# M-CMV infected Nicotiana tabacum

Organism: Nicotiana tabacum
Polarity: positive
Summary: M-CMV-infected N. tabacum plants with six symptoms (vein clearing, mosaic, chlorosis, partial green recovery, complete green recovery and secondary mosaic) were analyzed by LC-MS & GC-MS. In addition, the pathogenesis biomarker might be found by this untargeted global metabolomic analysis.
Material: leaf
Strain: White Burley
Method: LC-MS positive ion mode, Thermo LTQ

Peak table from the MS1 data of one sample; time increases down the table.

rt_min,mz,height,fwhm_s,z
2.88,288.1,6.2e5,2,1
2.88,293.2,1.2e5,2,1
2.89,388.3,1.4e5,2,1
2.89,204.1,1.3e5,2,-
2.91,700.2,2.8e5,2,1
2.91,312.2,2.2e5,2,1
2.91,705.4,8.5e4,2,1
2.92,219.2,8.4e4,2,1
2.92,96.0,6.4e5,10,-
2.93,217.2,1.5e5,2,1
2.95,95.6,3.1e5,2,-
2.95,445.3,1.9e5,2,1
2.95,423.2,1.8e5,2,1
2.97,377.3,2.5e5,2,1
2.97,124.0,9.0e4,2,-
2.99,488.9,1.8e5,2,1
2.99,244.1,7.5e6,2,1
2.99,246.1,7.1e6,2,1
2.99,486.8,2.1e5,3,1
2.99,266.1,1.0e5,2,1
2.99,268.1,9.9e4,2,1
3.00,488.7,6.3e5,2,1
3.00,490.9,2.2e5,3,1
3.01,630.0,9.9e4,2,1
3.01,632.0,8.3e4,2,-
3.01,409.4,1.1e5,2,1
3.01,403.9,8.1e4,2,-
3.02,387.0,1.8e5,2,1
3.03,198.1,1.9e5,2,-
3.03,214.0,1.5e5,2,1
3.03,195.3,1.3e5,4,-
3.04,196.1,7.8e5,2,-
3.04,197.2,5.5e5,3,-
3.04,213.0,1.5e5,2,-
3.04,432.3,1.4e5,2,1
3.04,218.1,1.1e5,2,-
3.04,219.2,8.8e4,2,-
3.04,280.2,8.6e4,12,1
3.05,406.1,1.1e6,2,1
3.05,411.3,2.7e5,2,1
